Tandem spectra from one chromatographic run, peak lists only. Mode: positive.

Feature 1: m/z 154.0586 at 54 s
++++ (>60%): 154.057 | ++ (5-25%): 151.036, 149.013, 141.050, 136.110, 134.063, 132.046, 128.043, 123.039, 105.043 | + (<5%): 133.019, 132.977, 132.125, 129.883

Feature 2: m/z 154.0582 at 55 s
++++ (>60%): 154.057 | ++ (5-25%): 143.028, 141.049, 132.045, 131.988, 127.075, 114.042, 97.009 | + (<5%): 133.017, 105.038

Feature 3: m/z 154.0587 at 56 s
++++ (>60%): 154.060 | +++ (25-60%): 141.047, 132.046 | ++ (5-25%): 151.016, 134.993, 133.050, 131.970, 125.002, 118.093, 115.004, 95.115, 95.024

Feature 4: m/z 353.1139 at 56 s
++++ (>60%): 307.108 | +++ (25-60%): 237.067 | ++ (5-25%): 308.109, 281.089, 263.083, 219.056, 209.068, 191.057 | + (<5%): 334.693, 330.392, 309.102, 308.904, 280.069, 279.076, 275.037, 274.983, 264.082, 256.056, 255.043, 252.082, 251.077, 246.908, 238.069, 237.028, 236.964, 224.998, 222.057, 193.047, 189.927, 183.901, 173.044, 171.034, 163.030, 159.128, 158.118, 137.008

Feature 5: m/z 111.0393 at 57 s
++++ (>60%): 97.031, 88.025, 79.018 | +++ (25-60%): 74.974

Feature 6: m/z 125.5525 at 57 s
++++ (>60%): 108.960, 99.007, 93.025 | +++ (25-60%): 106.993, 106.943, 88.949 | ++ (5-25%): 107.972

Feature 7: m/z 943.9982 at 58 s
++++ (>60%): 943.992 | ++ (5-25%): 724.359, 720.523, 157.081 | + (<5%): 786.879, 771.032, 615.901, 593.950, 574.871, 483.143

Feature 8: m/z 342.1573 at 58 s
++++ (>60%): 342.158 | +++ (25-60%): 235.148, 235.058, 229.900, 209.067, 170.113, 140.047 | ++ (5-25%): 324.192, 324.118, 323.075, 316.898, 315.241, 313.880, 312.869, 301.180, 300.932, 280.154, 277.165, 248.104, 243.040, 241.077, 227.039, 212.903, 207.075, 192.059, 137.027

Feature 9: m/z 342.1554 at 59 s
++++ (>60%): 342.153 | ++ (5-25%): 325.336, 307.141, 303.112, 294.876, 283.073, 280.157, 267.010, 238.872, 220.126, 191.063, 176.948, 170.117, 157.081, 140.069, 111.078, 95.108 | + (<5%): 267.126, 252.091, 227.037, 171.121

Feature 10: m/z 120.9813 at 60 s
++++ (>60%): 102.969, 84.961 | +++ (25-60%): 120.983 | ++ (5-25%): 88.021

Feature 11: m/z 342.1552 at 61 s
++++ (>60%): 307.188, 307.141, 305.106, 295.001, 283.188, 227.049, 219.116, 209.172, 171.123 | +++ (25-60%): 327.034, 323.142, 314.880, 304.903, 300.232, 281.090, 263.087, 254.069, 228.118, 175.068, 121.026 | ++ (5-25%): 319.153, 173.147

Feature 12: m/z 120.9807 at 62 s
++++ (>60%): 84.961 | ++ (5-25%): 120.981, 102.970, 102.012, 88.022

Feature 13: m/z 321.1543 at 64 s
++++ (>60%): 321.157 | ++ (5-25%): 319.188, 319.084, 304.906, 303.288, 293.082, 291.115, 259.115, 234.858, 116.071 | + (<5%): 268.313

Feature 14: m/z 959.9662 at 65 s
++++ (>60%): 959.966 | +++ (25-60%): 958.000, 803.869, 712.943, 650.737, 561.781, 553.023, 385.898, 337.105 | ++ (5-25%): 944.992, 914.853, 830.150, 816.861, 814.830, 766.397, 758.693, 693.665, 560.923, 478.452, 432.061, 431.945, 130.843 | + (<5%): 339.042

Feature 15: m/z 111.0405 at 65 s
++++ (>60%): 99.532, 88.023 | +++ (25-60%): 99.015, 98.515, 90.561 | ++ (5-25%): 99.618, 99.606, 90.525 | + (<5%): 107.566

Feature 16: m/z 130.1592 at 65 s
++++ (>60%): 130.159 | ++ (5-25%): 130.085, 130.030, 129.050

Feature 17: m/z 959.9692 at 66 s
++++ (>60%): 959.973, 957.978 | +++ (25-60%): 901.974, 855.382, 789.281, 692.954, 657.963, 656.779, 335.902 | ++ (5-25%): 958.073, 909.985, 847.842, 834.684, 825.976, 767.646, 714.953, 713.943, 690.872, 638.865, 586.950, 566.949

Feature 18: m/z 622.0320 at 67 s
++++ (>60%): 622.025 | ++ (5-25%): 604.120, 558.028, 540.004, 533.785, 521.016, 499.793, 477.658, 475.994, 450.824, 420.792, 401.826, 393.947, 352.960, 334.963, 289.943, 285.952, 265.983, 235.171 | + (<5%): 617.206, 602.871, 531.765, 525.194, 499.064, 486.984, 479.851, 478.441, 477.992, 430.202, 401.870, 373.946, 351.167, 323.078, 291.932, 273.963, 225.961

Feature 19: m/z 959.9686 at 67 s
++++ (>60%): 959.966 | +++ (25-60%): 957.997 | ++ (5-25%): 958.062, 957.905, 941.004, 903.044, 877.516, 848.958, 802.176, 657.978, 650.723, 520.752, 492.127, 491.920, 487.945, 434.461, 429.944, 157.081 | + (<5%): 654.720, 561.275, 337.102, 266.139

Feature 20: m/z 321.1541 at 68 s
++++ (>60%): 321.153 | ++ (5-25%): 310.928, 303.166, 302.151, 276.936, 275.095, 182.082, 151.092 | + (<5%): 111.117

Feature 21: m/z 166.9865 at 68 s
++++ (>60%): 166.987 | +++ (25-60%): 151.102, 87.052, 84.998 | ++ (5-25%): 162.006, 148.100, 130.968, 84.968 | + (<5%): 123.091

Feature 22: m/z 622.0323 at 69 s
++++ (>60%): 622.033 | ++ (5-25%): 547.536, 542.007, 540.017, 476.005, 455.982, 444.981, 421.035, 414.956, 413.975, 411.987, 393.970, 331.953, 330.910, 308.943, 295.949, 291.995, 286.936, 249.991, 247.929, 234.948, 228.901, 184.964, 168.982, 161.067 | + (<5%): 620.044, 541.242, 479.762, 477.981, 447.812, 351.995, 349.961, 267.937, 221.933

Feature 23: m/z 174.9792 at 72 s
++++ (>60%): 174.979, 154.056 | +++ (25-60%): 156.967 | ++ (5-25%): 158.972, 157.976, 151.024, 141.050, 138.952, 126.975

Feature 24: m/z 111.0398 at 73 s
++++ (>60%): 97.029 | +++ (25-60%): 100.033, 88.026, 82.023, 79.015 | ++ (5-25%): 98.992, 91.028, 89.979, 87.001

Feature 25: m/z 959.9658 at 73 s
++++ (>60%): 959.964 | ++ (5-25%): 957.987, 950.133, 941.493, 844.669, 824.716, 816.265, 815.650, 777.865, 599.859, 545.965, 544.859, 498.495, 355.886, 255.127 | + (<5%): 698.836, 403.456, 310.279

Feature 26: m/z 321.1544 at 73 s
++++ (>60%): 321.152 | +++ (25-60%): 269.921 | ++ (5-25%): 307.952, 304.180, 301.133, 293.166, 277.873, 273.132, 253.288, 225.223, 223.152 | + (<5%): 256.861

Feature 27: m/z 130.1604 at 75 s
++++ (>60%): 130.160 | ++ (5-25%): 106.538

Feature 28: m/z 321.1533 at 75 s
++++ (>60%): 321.151 | ++ (5-25%): 319.253, 299.911, 284.160, 275.156, 249.063, 205.924, 157.083, 125.130 | + (<5%): 262.180

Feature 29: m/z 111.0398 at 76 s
++++ (>60%): 88.024 | ++ (5-25%): 97.027

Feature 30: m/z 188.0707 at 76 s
++++ (>60%): 188.074, 146.064 | +++ (25-60%): 170.960 | ++ (5-25%): 180.944, 171.965, 169.066, 162.007, 147.065, 143.069, 136.956, 134.943, 118.065, 84.965 | + (<5%): 167.069

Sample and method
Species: Homo sapiens
Instrument: maXis
Preparation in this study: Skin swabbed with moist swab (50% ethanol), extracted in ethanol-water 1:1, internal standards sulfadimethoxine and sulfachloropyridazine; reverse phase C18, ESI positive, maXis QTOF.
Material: facial skin swab
Method: C18 reverse phase, ESI positive, maXis
Extract: ethanol-water 1:1
Clinical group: healthy
Project: Shiseido skin samples
